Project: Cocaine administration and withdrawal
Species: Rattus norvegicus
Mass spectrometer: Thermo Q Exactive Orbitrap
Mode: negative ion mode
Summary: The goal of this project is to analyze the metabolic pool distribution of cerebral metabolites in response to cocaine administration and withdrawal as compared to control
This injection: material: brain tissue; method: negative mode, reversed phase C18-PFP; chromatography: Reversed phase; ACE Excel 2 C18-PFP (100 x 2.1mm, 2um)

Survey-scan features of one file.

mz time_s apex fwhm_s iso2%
671.4 41 2.6e4 2 -
661.1 41 2.6e4 4 -
409.0 41 2.4e4 4 -
223.0 41 2.3e4 4 -
203.0 41 2.2e4 2 -
872.9 41 2.2e4 4 -
471.9 41 2.2e4 4 -
906.0 41 2.2e4 5 -
321.0 41 2.1e4 4 -
855.1 41 2.1e4 3 -
654.0 41 2.0e4 2 -
253.1 41 2.0e4 5 -
731.8 41 1.8e4 4 -
554.9 41 1.8e4 4 -
659.8 41 1.7e4 3 -
461.9 41 1.7e4 4 -
782.4 41 1.6e4 3 -
572.8 41 1.6e4 4 -
518.0 41 1.6e4 5 -
531.9 41 1.6e4 3 -
106.1 41 1.5e4 2 -
715.8 41 1.5e4 2 -
163.2 41 1.4e4 4 -
222.1 41 4.9e4 2 -
280.1 41 4.6e4 3 -
403.0 41 4.2e4 2 -
149.1 41 3.4e4 4 -
343.1 41 3.0e4 2 -
340.0 41 2.6e4 2 -
116.1 41 2.6e4 3 -
153.1 41 2.5e4 2 -
159.0 41 2.2e4 2 -
406.0 41 2.0e4 2 -
898.7 41 2.0e4 3 -
231.0 41 2.0e4 4 -
319.0 41 1.9e4 4 -
147.1 41 1.8e4 2 -
609.0 41 1.7e4 5 -
362.0 41 1.4e4 4 -
125.0 42 2.6e4 5 -
277.0 42 2.6e4 2 -
355.0 42 2.5e4 3 -
102.1 42 2.3e4 2 -
228.1 42 2.2e4 2 -
278.3 42 1.8e4 2 -
406.9 42 1.6e4 2 -
209.0 42 1.5e4 2 -
584.8 42 1.4e4 5 -
350.1 42 4.1e4 5 -
369.1 42 3.2e4 2 -
338.0 42 3.1e4 2 -
272.9 42 2.7e4 2 -
109.0 42 2.0e4 1 -
194.1 42 1.7e4 1 -
559.1 42 1.5e4 1 -
386.2 42 1.4e4 2 -
97.0 42 1.1e4 3 -
384.9 42 3.6e4 3 -
521.1 42 3.3e4 3 -
543.9 42 3.2e4 3 -
103.1 42 3.1e4 4 -
379.1 42 3.1e4 5 -
363.0 42 2.9e4 3 -
688.8 42 2.7e4 3 -
552.9 42 2.1e4 2 -
694.9 42 2.0e4 3 -
524.7 42 2.0e4 3 -
727.0 42 1.7e4 2 -
568.9 42 7.9e3 2 -
517.1 42 6.8e3 4 -
708.3 43 3.6e4 3 -
882.6 43 3.2e4 2 -
721.0 43 1.5e4 4 -
709.8 43 1.3e4 4 -
856.8 43 1.2e4 3 -
711.6 43 1.1e4 1 -
699.1 43 9.9e3 2 -
541.7 43 8.6e3 1 -
670.2 43 5.3e4 2 -
843.9 43 2.4e4 2 -
884.8 43 6.7e3 2 -
716.8 43 5.9e3 3 -
773.5 44 5.1e4 2 -
947.7 44 3.6e4 1 -
322.0 44 3.6e4 2 -
708.8 44 1.7e4 3 -
523.3 44 1.2e4 3 -
774.1 44 4.7e4 3 -
183.1 44 4.6e4 2 -
953.2 44 2.2e4 2 -
424.8 44 1.7e4 3 -
146.1 44 1.2e4 2 -
942.9 44 8.0e3 2 -
700.8 44 7.2e3 3 -
949.0 44 7.0e3 4 -
837.8 44 7.0e3 3 -
883.0 44 4.4e4 1 -
281.0 44 3.7e4 4 27
960.0 44 3.6e4 2 -
598.9 44 3.5e4 3 -
870.0 44 3.2e4 2 -
386.9 44 2.3e4 3 -
818.1 44 2.0e4 2 -
940.5 44 1.8e4 2 -
986.3 44 1.8e4 2 -
423.3 44 1.6e4 3 -
320.0 44 1.2e4 2 -
973.1 44 1.2e4 2 -
431.3 44 1.1e4 2 -
309.2 44 9.8e3 2 -
262.2 44 9.5e3 2 -
644.0 44 8.4e3 5 -
471.1 44 7.9e3 3 -
823.9 44 7.9e3 3 -
435.1 44 7.6e3 2 -
632.2 44 7.0e3 3 -
753.0 44 6.7e3 2 -
99.0 44 6.7e3 3 -
805.3 44 6.0e3 3 -
626.3 44 5.9e3 3 -
326.2 44 5.8e3 3 -
207.8 45 3.5e4 3 -
323.1 45 3.2e4 3 -
618.0 45 3.2e4 2 -
443.7 45 3.1e4 2 -
608.9 45 2.7e4 2 -
697.2 45 2.5e4 2 -
701.9 45 1.8e4 2 20
546.9 45 1.7e4 2 -
423.1 45 1.5e4 3 -
353.3 45 1.4e4 2 -
766.9 45 1.1e4 2 -
598.3 45 1.1e4 2 -
412.3 45 8.4e3 2 -
256.3 45 8.1e3 3 -
588.1 45 7.2e3 1 -
275.7 45 6.9e3 2 -
206.1 45 6.1e3 1 -
205.1 45 6.1e3 4 -
456.0 45 4.3e4 2 10
444.0 45 3.5e4 3 -
355.2 45 2.2e4 3 -
129.0 45 2.0e4 2 -
354.1 45 1.8e4 3 -
313.2 45 1.4e4 2 -
561.9 45 1.3e4 4 -
220.0 45 1.1e4 3 -
800.3 45 9.7e3 2 -
530.2 45 8.2e3 2 -
100.3 45 8.0e3 2 -
538.1 45 7.0e3 3 -
366.2 45 7.0e3 5 -
291.2 45 6.9e3 3 -
350.1 45 6.9e3 2 -
867.9 45 6.5e3 2 -
362.1 46 1.8e4 2 -
388.0 46 9.7e3 2 -
844.9 46 3.6e4 2 -
948.1 46 1.5e4 2 -
158.1 47 3.4e4 2 -
606.0 47 3.2e4 3 -
347.1 47 2.3e4 2 -
225.1 47 2.2e4 3 -
157.3 47 1.1e4 3 -
159.1 47 9.8e3 2 -
226.1 47 8.2e3 4 -
486.0 47 8.1e3 3 -
174.1 47 3.3e4 3 -
233.1 47 1.4e4 3 -
316.1 48 4.6e4 3 -
144.1 48 2.5e4 2 -
648.0 48 1.6e4 2 -
188.1 48 1.1e4 4 -
527.1 48 6.3e3 4 -
408.0 48 4.2e4 2 8
365.2 48 1.8e4 5 -
278.1 48 1.7e4 2 -
372.1 48 1.2e4 3 -
605.2 48 7.3e3 7 -
195.1 48 6.9e3 5 -
242.2 48 6.7e3 3 -
448.2 48 6.4e3 2 -
160.1 48 3.0e4 2 -
658.1 48 2.4e4 6 -
414.1 48 1.5e4 2 -
274.1 48 1.4e4 3 -
251.2 48 1.4e4 2 -
239.2 48 1.3e4 5 -
196.1 48 1.1e4 2 -
527.9 48 9.7e3 2 -
299.2 48 9.5e3 2 -
305.0 48 8.9e3 2 -
470.2 48 8.2e3 2 -
441.1 48 7.3e3 2 -
706.0 48 7.0e3 3 -
259.2 48 6.4e3 2 -
469.2 48 6.4e3 2 -
545.2 48 6.3e3 2 -
351.2 48 6.1e3 2 -
756.7 49 1.8e4 3 13
443.0 49 9.7e3 4 -
216.1 49 7.7e3 4 -
296.2 49 7.1e3 2 -
267.1 49 7.0e3 3 -
435.1 49 6.8e3 1 -
407.4 49 6.0e3 4 -
217.1 49 5.8e3 3 -
335.2 49 3.0e4 3 -
425.0 50 2.0e4 7 -
256.2 50 1.9e4 3 -
485.0 50 1.6e4 6 -
396.1 50 1.1e4 2 -
691.2 50 7.8e3 2 -
659.1 50 6.2e3 9 -
839.2 50 5.8e3 3 -
383.2 50 1.9e4 4 -
548.9 50 1.4e4 3 -
771.1 50 1.0e4 4 10
132.1 50 9.9e3 2 -
201.1 50 6.7e3 3 -
705.2 51 6.4e3 2 -
601.2 51 1.7e4 5 -
892.9 52 2.5e4 2 10
620.0 52 1.0e4 2 -
197.0 52 4.2e4 2 -
700.1 52 2.3e4 2 14
181.1 52 8.2e3 2 -
194.1 52 7.8e3 5 -
292.2 52 1.1e4 2 -
325.2 52 7.1e3 5 -
321.1 52 6.0e3 2 -
266.1 53 2.5e4 2 -
222.0 53 3.5e4 2 6
236.1 53 9.8e3 4 -
215.1 53 9.2e3 2 -
206.0 54 1.2e4 2 -
208.1 54 2.6e4 2 -
276.1 54 5.9e3 2 -
359.2 55 2.2e4 2 6
246.1 55 9.6e3 3 -
142.1 55 5.8e3 2 -
235.1 55 4.3e4 2 -
172.0 55 3.1e4 2 -
387.0 55 1.9e4 2 -
455.8 55 1.1e4 2 -
838.2 56 1.2e4 2 25
217.1 56 1.1e4 2 30
108.0 56 1.1e4 2 -
262.0 56 1.0e4 2 -
248.1 56 9.4e3 2 -
302.9 56 7.6e3 3 -
237.1 56 7.3e3 3 -
936.1 56 6.0e3 3 -
233.0 56 2.9e4 2 -
763.2 57 1.3e4 9 -
533.3 57 1.2e4 3 -
765.1 57 8.5e3 2 24
587.1 57 7.1e3 3 -
318.1 57 1.5e4 2 -
604.9 57 1.1e4 2 -
874.0 57 6.4e3 3 -
797.9 58 8.0e3 2 -
278.1 58 8.9e3 2 -
612.1 59 2.6e4 2 19
294.0 59 1.0e4 2 -
199.1 59 8.4e3 3 -
419.0 59 8.3e3 1 -
393.1 59 4.7e4 2 7
222.1 59 1.2e4 2 -
386.9 59 1.2e4 2 -
309.1 59 8.9e3 2 -
229.1 59 7.6e3 2 -
346.2 59 9.6e3 2 -
265.1 60 1.7e4 2 -
288.2 60 5.7e3 3 -
201.1 60 4.4e4 4 -
160.0 60 3.2e4 2 -
205.0 60 1.1e4 3 -
867.1 61 3.7e4 2 10
949.1 61 2.2e4 2 12
187.1 61 1.1e4 2 -
605.0 61 8.6e3 2 -
871.1 61 6.9e3 2 21
892.2 61 6.4e3 2 13
510.0 61 6.1e3 2 -
305.0 62 3.4e4 2 -
245.2 62 1.6e4 2 -
971.1 62 7.9e3 2 26
407.9 62 1.2e4 2 -
487.0 62 1.0e4 2 12
236.1 62 1.0e4 2 -
336.1 62 7.4e3 2 -
909.1 62 6.7e3 2 -
363.0 63 4.3e4 2 -
424.9 63 7.4e3 2 22
547.9 63 6.9e3 2 -
847.2 63 6.1e3 2 -
366.2 63 3.6e4 3 4
372.1 63 2.8e4 2 7
858.1 64 7.7e3 2 28
249.1 64 6.9e3 3 -
342.1 64 1.4e4 2 -
163.1 64 9.3e3 3 -
146.2 64 8.7e3 2 -
340.3 64 6.1e3 3 -
134.1 64 6.0e3 3 -
299.2 64 1.3e4 2 -
310.2 64 9.4e3 2 -
297.0 64 8.1e3 4 -
817.1 64 7.7e3 2 -
448.0 64 5.9e3 2 14
299.9 65 3.3e4 2 15
303.1 65 1.2e4 3 -
259.2 65 7.9e3 2 -
318.3 65 7.0e3 3 -
230.2 65 2.4e4 2 5
628.1 65 1.3e4 2 20
345.1 65 8.1e3 2 -
262.1 65 8.0e3 2 -
154.1 65 7.8e3 4 -
357.1 66 3.2e4 3 14
397.2 66 1.4e4 2 18
215.2 66 9.6e3 2 -
625.1 66 8.5e3 2 -
245.1 67 3.3e4 2 -
394.1 67 2.0e4 2 -
376.2 67 9.3e3 2 -
145.0 67 9.8e3 2 -
217.1 67 8.6e3 4 -
402.2 67 7.0e3 2 -
405.2 67 6.0e3 2 -
253.1 67 3.0e4 2 -
121.0 67 2.3e4 3 -
271.1 67 1.0e4 2 -
507.0 67 7.6e3 2 -
122.0 68 4.6e4 2 -
347.1 68 1.2e4 2 -
242.0 68 8.0e3 2 -
254.1 69 1.4e4 3 -
767.0 69 9.2e3 5 -
377.2 69 3.0e4 3 -
413.2 69 1.7e4 3 -
791.3 69 1.6e4 2 -
362.1 70 2.0e4 2 -
849.0 70 6.1e3 4 -
299.1 71 3.6e4 2 -
309.1 71 6.0e3 2 -
276.1 72 2.6e4 5 -
346.1 72 1.9e4 2 7
355.2 72 1.4e4 3 -
632.0 72 1.1e4 2 17
553.0 72 6.9e3 2 -
413.2 73 1.4e4 2 -
286.1 73 8.9e3 2 -
233.1 73 7.7e3 2 -
665.1 73 6.3e3 3 -
322.2 73 6.1e3 2 -
995.9 74 1.3e4 5 14
962.9 75 5.2e4 2 11
925.2 75 1.8e4 12 15
542.1 75 9.2e3 3 -
248.1 75 7.9e3 2 -
216.1 75 1.5e4 3 23
361.1 75 1.3e4 3 -
359.2 75 1.2e4 3 -
167.2 75 9.0e3 3 -
203.2 75 7.4e3 2 -
315.9 76 1.4e4 2 -
747.1 76 6.1e3 5 -
358.1 76 1.5e4 4 -
405.1 76 1.0e4 2 12
330.2 77 7.0e3 2 -
544.3 77 1.1e4 2 -
494.2 78 4.0e4 4 8
929.2 78 8.5e3 3 -
191.1 78 8.4e3 2 -
447.0 78 5.8e3 2 -
206.1 79 3.3e4 2 -
245.2 79 2.0e4 2 -
466.0 79 1.3e4 2 -
162.0 79 6.5e3 2 -
277.1 79 6.4e3 3 -
329.2 79 6.0e3 4 -
495.3 79 9.8e3 4 -
230.1 80 1.1e4 2 -
461.2 80 8.3e3 2 -
181.0 81 5.4e4 2 -
575.2 81 3.0e4 2 -
335.0 81 1.7e4 2 -
149.0 81 1.5e4 2 -
337.1 81 1.0e4 2 -
215.0 81 6.7e3 2 -
398.2 82 2.5e4 1 -
499.3 82 9.6e3 1 10
137.0 82 8.1e3 2 -
280.2 82 7.2e3 2 -
367.0 82 5.9e3 2 -
582.4 82 5.8e3 3 -
656.3 82 3.8e4 2 -
273.2 82 1.3e4 3 -
